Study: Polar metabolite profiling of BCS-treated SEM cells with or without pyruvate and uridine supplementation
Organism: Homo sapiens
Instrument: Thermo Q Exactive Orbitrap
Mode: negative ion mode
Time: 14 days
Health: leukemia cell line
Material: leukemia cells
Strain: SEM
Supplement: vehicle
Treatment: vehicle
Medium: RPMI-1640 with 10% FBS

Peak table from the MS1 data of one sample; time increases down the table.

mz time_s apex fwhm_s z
230.946 223 1.1e6 44 -
136.004 223 1.0e6 28 -
134.007 223 4.3e5 6 -
594.977 224 2.9e5 9 -
261.958 225 8.3e5 22 -
99.009 225 7.6e5 16 -
152.995 225 4.6e5 10 -
426.702 225 2.9e5 6 -
168.966 226 5.4e5 34 -
302.966 226 4.5e5 8 -
155.962 226 4.4e5 25 -
395.757 226 2.5e5 6 -
153.988 227 9.5e5 10 -
395.168 227 9.2e5 13 -
139.023 227 3.5e5 13 -
185.960 229 1.3e6 38 -
106.995 229 1.2e6 7 -
128.964 229 9.8e5 44 -
395.158 230 6.2e5 7 -
138.968 230 1.3e6 21 -
618.958 230 6.7e5 20 -
228.008 230 5.4e5 7 -
416.946 232 6.2e5 16 -
257.864 232 5.0e5 8 -
92.014 232 4.7e5 7 -
82.996 233 9.0e5 21 -
340.954 233 5.9e5 9 -
153.988 235 1.4e6 6 -
214.987 235 8.6e5 12 -
275.012 235 4.7e5 6 -
152.984 236 1.2e6 6 -
206.990 236 7.2e5 9 -
87.996 238 1.4e6 10 -
153.988 238 1.1e6 6 -
164.018 238 8.7e5 15 -
243.988 239 3.5e5 16 -
114.968 239 1.1e6 34 -
151.993 239 8.1e5 12 -
141.985 239 7.7e5 10 -
184.023 239 7.5e5 13 -
